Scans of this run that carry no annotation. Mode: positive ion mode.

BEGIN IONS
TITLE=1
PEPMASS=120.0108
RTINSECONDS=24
120.011 999
78.984 246
109.017 123
101.950 119
117.041 115
96.995 87
79.980 75
END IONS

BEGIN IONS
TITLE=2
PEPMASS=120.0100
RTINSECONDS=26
120.011 999
96.995 429
78.986 201
107.021 112
96.966 64
END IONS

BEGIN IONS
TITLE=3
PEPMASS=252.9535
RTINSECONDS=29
252.954 999
234.951 799
216.940 224
169.933 130
198.931 130
231.929 122
239.946 114
247.918 110
199.917 102
212.960 102
237.007 98
236.943 94
186.925 90
212.929 73
END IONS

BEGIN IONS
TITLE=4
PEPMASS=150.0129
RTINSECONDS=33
150.012 999
110.007 135
132.000 106
116.970 87
145.987 74
140.027 71
146.033 58
END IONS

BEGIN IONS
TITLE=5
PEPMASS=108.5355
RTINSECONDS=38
87.004 999
104.024 714
88.026 693
105.945 306
END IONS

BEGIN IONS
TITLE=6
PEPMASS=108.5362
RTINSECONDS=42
87.008 999
96.006 448
98.006 344
99.000 190
END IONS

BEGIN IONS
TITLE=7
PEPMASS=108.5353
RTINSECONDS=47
96.009 999
87.004 728
86.006 645
103.997 603
97.029 479
END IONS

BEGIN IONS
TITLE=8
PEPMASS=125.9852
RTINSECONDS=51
84.959 999
102.969 215
109.101 105
125.988 86
101.029 83
117.982 78
END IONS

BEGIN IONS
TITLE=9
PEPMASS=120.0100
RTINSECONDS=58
120.011 999
108.036 112
78.983 106
115.002 91
87.005 85
96.994 69
END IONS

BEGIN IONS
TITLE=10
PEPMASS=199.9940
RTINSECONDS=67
199.997 999
176.979 361
165.968 171
176.010 130
174.972 114
185.972 110
186.053 102
116.973 89
193.968 89
191.057 85
116.928 77
140.958 77
175.964 77
156.964 73
158.002 73
173.108 65
194.989 65
176.228 49
END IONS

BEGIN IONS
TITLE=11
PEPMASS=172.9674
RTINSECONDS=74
150.013 999
143.996 372
162.005 357
122.023 163
125.985 160
84.958 140
132.000 122
133.005 122
145.950 122
129.973 110
153.952 106
144.167 84
136.935 80
151.014 68
156.958 61
END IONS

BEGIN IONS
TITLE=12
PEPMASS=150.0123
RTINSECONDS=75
150.015 999
118.005 258
99.002 253
105.031 202
132.000 169
122.021 131
146.028 122
104.009 98
126.996 89
110.005 52
END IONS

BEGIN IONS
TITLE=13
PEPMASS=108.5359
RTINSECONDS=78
96.008 999
87.004 814
77.997 174
86.873 126
90.902 108
END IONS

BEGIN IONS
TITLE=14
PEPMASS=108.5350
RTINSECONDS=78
87.003 999
86.008 376
103.992 337
90.947 298
96.007 285
END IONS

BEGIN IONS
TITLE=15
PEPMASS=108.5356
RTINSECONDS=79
96.011 999
87.002 469
99.946 363
77.999 288
90.948 272
END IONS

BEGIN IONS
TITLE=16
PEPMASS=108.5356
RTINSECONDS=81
87.006 999
98.014 799
77.002 488
96.007 488
END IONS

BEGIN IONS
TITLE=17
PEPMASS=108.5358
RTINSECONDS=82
87.005 999
96.008 707
99.015 141
86.004 64
END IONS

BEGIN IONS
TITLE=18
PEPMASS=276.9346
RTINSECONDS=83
234.952 999
257.967 360
252.957 356
216.971 237
232.947 195
235.946 182
254.953 169
216.944 157
170.961 148
127.025 140
162.048 127
206.980 123
213.015 119
248.972 119
198.951 110
193.973 106
266.950 106
180.976 102
209.151 102
230.924 93
255.015 93
270.974 93
201.047 89
136.003 80
259.091 80
152.956 76
208.921 76
246.940 76
END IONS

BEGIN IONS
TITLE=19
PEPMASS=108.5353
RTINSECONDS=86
98.510 999
87.003 404
106.498 100
98.660 94
95.957 76
90.947 53
98.457 47
END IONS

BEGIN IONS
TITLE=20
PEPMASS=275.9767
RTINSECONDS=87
234.952 999
252.959 302
198.962 201
198.936 174
229.993 170
275.975 159
257.975 155
219.058 139
194.942 135
249.946 132
174.100 128
258.084 124
216.960 116
204.943 112
229.087 112
200.040 101
251.027 97
136.936 89
254.959 89
235.943 85
230.976 81
253.954 81
152.947 77
211.979 77
230.062 77
252.924 77
253.013 77
180.947 74
END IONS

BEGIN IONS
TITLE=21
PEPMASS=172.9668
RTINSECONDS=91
150.012 999
144.000 264
172.967 246
154.992 242
125.985 206
142.980 206
131.998 188
134.974 170
84.957 152
162.007 152
137.094 148
131.014 125
126.005 107
148.019 107
170.032 107
143.984 103
156.955 99
150.056 94
168.025 94
106.022 76
151.942 54
END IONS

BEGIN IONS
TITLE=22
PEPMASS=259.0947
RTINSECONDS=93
259.093 999
252.954 211
205.045 205
229.048 198
234.947 191
227.073 87
254.955 74
236.943 64
243.105 61
229.028 57
243.065 57
210.911 50
248.935 49
253.926 43
197.776 42
200.928 40
230.923 39
224.966 37
237.952 37
244.075 35
189.076 33
216.924 32
213.045 31
172.960 29
235.943 29
174.034 26
187.038 26
189.051 26
END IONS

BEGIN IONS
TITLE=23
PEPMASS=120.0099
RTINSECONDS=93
120.010 999
78.983 369
97.987 76
END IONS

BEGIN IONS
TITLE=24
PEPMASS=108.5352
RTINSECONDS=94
98.511 999
87.003 310
97.497 129
88.509 117
96.006 114
98.540 53
END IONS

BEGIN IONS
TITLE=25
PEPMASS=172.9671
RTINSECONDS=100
150.012 999
84.959 173
133.981 149
160.975 116
102.973 107
167.011 107
149.940 99
88.950 91
125.960 91
155.902 91
156.958 91
132.005 87
131.936 66
148.013 66
170.825 50
END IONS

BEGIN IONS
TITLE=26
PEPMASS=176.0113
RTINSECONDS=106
156.964 999
121.995 856
100.005 714
158.002 591
150.017 571
140.956 510
115.959 469
132.067 469
151.938 408
167.006 367
169.951 306
END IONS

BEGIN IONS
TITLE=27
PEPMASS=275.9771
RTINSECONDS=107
234.951 999
252.961 338
257.970 251
216.966 159
198.957 149
239.934 134
253.001 134
198.933 107
275.980 107
211.901 87
190.991 82
240.947 82
186.987 75
214.124 75
246.949 75
216.944 72
169.931 67
258.854 62
136.007 60
180.945 60
229.998 57
231.926 57
157.064 55
248.946 55
188.970 52
261.116 52
230.066 50
239.139 50
END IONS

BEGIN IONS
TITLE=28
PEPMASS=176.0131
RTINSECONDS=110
158.000 999
156.966 583
159.959 541
150.953 500
106.988 396
124.999 375
131.002 333
END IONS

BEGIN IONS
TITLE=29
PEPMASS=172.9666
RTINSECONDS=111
150.014 999
143.994 225
142.980 148
132.001 140
165.027 97
149.939 91
172.966 74
122.024 71
133.978 71
104.006 57
131.926 49
151.017 46
120.977 43
84.960 31
125.996 31
END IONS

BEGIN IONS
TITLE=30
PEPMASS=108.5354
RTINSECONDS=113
96.008 999
87.005 766
91.075 241
95.944 125
END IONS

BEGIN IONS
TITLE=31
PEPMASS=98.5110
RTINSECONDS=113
98.510 999
96.010 277
87.000 150
89.504 112
90.943 58
END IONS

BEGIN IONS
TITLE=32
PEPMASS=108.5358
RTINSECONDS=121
87.001 999
96.011 545
90.947 327
END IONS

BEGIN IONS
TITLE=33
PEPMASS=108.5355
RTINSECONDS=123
98.511 999
96.008 314
87.003 260
90.681 182
97.513 143
92.486 128
END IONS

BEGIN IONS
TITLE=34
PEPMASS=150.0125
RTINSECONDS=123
150.014 999
134.992 171
132.002 142
113.014 120
116.929 102
140.951 102
139.978 73
105.035 66
END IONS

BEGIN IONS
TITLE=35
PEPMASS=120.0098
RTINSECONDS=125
120.010 999
96.993 341
78.985 197
100.006 53
95.006 46
END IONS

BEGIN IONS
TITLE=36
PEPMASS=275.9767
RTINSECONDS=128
234.951 999
252.963 646
257.965 327
275.973 194
250.935 163
216.934 156
236.942 152
169.013 133
198.916 129
230.931 125
200.952 118
253.962 114
273.926 114
198.939 110
265.094 110
99.987 106
229.077 106
115.069 103
198.083 99
253.009 99
267.950 95
221.977 87
237.960 87
252.856 87
235.952 80
254.015 80
227.941 72
188.962 65
END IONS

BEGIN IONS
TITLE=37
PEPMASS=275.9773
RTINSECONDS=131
234.950 999
252.961 926
257.959 536
216.940 248
248.933 235
234.909 187
198.967 150
221.931 146
188.972 134
270.970 130
153.953 122
226.934 114
257.903 102
205.084 97
235.947 93
205.051 89
227.959 89
216.971 85
271.033 85
245.231 81
242.922 77
230.086 69
251.972 61
203.936 57
250.938 57
266.949 57
211.985 53
211.967 45
END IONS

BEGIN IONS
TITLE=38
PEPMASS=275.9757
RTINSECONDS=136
234.952 999
252.961 633
257.967 271
216.965 208
236.943 167
216.935 154
223.021 154
253.079 145
238.919 140
250.946 136
253.961 131
248.014 127
269.877 127
84.956 122
200.929 122
229.074 118
236.983 118
251.910 118
198.958 104
259.046 99
275.974 95
228.962 90
211.923 81
229.061 81
244.994 81
259.096 72
189.905 68
253.010 68
END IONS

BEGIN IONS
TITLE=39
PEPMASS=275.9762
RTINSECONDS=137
234.950 999
252.963 282
235.949 223
229.091 202
275.978 195
216.967 174
250.940 132
259.954 125
254.957 122
274.139 118
272.908 115
239.933 111
211.990 94
186.915 90
233.056 90
236.952 90
216.935 87
230.927 87
256.927 87
99.985 84
180.945 84
237.949 84
257.965 84
273.931 84
208.923 80
115.053 77
227.938 77
232.927 73
END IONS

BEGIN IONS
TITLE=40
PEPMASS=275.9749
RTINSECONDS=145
234.952 999
252.961 329
257.972 253
239.953 146
230.927 115
243.041 110
252.125 101
238.951 98
178.919 90
199.024 84
206.986 84
232.933 82
262.907 79
198.953 73
251.935 73
255.941 73
198.925 70
201.050 70
231.088 70
244.932 68
248.944 68
260.917 68
266.947 65
245.113 62
254.945 62
258.964 62
216.958 59
227.936 59
END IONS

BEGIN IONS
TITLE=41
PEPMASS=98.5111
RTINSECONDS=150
98.512 999
87.001 346
96.009 249
88.139 142
90.527 133
96.180 49
END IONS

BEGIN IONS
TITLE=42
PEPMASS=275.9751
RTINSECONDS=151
234.951 999
252.957 371
216.943 191
235.949 191
257.969 166
229.996 138
244.922 109
211.982 99
198.957 95
84.958 92
242.918 92
252.911 92
123.074 81
242.906 78
250.013 74
274.075 74
199.931 67
252.782 67
213.918 64
254.925 64
232.919 60
233.152 60
236.934 60
254.971 60
117.869 56
259.983 56
198.922 53
163.933 49
END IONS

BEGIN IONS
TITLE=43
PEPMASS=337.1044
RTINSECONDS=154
337.101 999
312.928 300
294.915 247
295.919 155
282.924 120
256.955 109
291.878 109
229.065 102
276.904 102
330.951 99
287.117 95
305.917 95
288.893 88
298.998 81
279.913 78
288.964 78
299.935 78
298.839 71
309.915 67
313.881 67
319.368 67
296.912 64
317.940 64
248.898 60
313.945 60
326.915 60
335.162 60
255.984 56
END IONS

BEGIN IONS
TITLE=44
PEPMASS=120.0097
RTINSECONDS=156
120.011 999
96.992 204
111.969 73
116.002 70
END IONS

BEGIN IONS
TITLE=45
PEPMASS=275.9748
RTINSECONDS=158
234.951 999
252.959 602
229.993 309
257.962 181
198.925 158
216.937 150
235.947 139
271.932 131
144.075 116
242.927 116
248.011 116
231.926 100
272.966 100
236.955 96
247.005 96
213.921 93
245.062 93
181.940 89
245.007 89
117.994 85
235.016 85
254.949 81
267.947 81
180.951 77
270.927 77
270.967 73
186.050 69
194.045 69
END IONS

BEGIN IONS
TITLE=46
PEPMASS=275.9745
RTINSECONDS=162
234.951 999
252.963 428
257.968 231
198.929 190
229.994 156
253.945 153
170.967 109
262.935 109
252.934 105
261.932 102
266.071 102
206.975 95
250.942 95
219.069 92
176.113 88
166.991 85
263.984 85
115.967 75
135.939 75
216.970 71
245.112 61
248.943 61
216.949 58
234.896 54
157.900 51
212.919 44
END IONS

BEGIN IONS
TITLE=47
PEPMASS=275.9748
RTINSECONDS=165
234.948 999
257.968 688
252.959 648
266.952 159
198.951 156
235.951 156
216.936 145
191.098 141
162.935 130
228.960 123
198.927 112
194.910 105
233.131 101
242.922 101
216.967 87
151.921 83
229.085 83
248.939 83
253.952 83
206.976 76
213.925 76
230.930 76
253.013 72
274.135 65
230.082 62
189.019 54
200.925 51
239.982 51
END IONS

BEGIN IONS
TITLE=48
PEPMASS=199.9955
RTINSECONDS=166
199.994 999
176.979 589
158.000 513
175.971 281
193.978 170
176.010 156
178.108 152
194.046 147
76.927 125
102.971 125
158.965 125
185.044 125
153.950 120
194.992 98
89.943 94
176.953 94
181.988 85
END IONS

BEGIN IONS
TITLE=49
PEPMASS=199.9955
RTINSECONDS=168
176.977 999
194.989 303
158.004 252
176.014 252
197.052 197
175.969 169
146.960 153
180.995 150
183.079 150
106.987 126
186.062 118
186.934 106
156.974 90
184.962 87
194.942 83
84.957 75
159.086 71
139.950 67
183.152 55
END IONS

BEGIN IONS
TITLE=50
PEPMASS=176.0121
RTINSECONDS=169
158.004 999
150.013 917
172.970 755
106.991 673
146.984 571
151.936 530
165.070 510
160.018 489
167.023 469
131.047 408
152.012 387
158.956 387
170.964 387
99.029 326
END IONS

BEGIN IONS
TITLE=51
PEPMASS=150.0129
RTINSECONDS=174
150.013 999
132.004 255
146.030 164
106.027 107
125.001 94
133.997 77
88.067 74
122.019 74
147.892 37
END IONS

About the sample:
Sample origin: Citrus sinensis
Acquired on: maXis 4G
Preparation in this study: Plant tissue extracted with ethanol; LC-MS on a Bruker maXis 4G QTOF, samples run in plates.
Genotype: rootstock: Swingle
Material: Roots
Hlb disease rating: 3
Strain: Valencia
Dataset: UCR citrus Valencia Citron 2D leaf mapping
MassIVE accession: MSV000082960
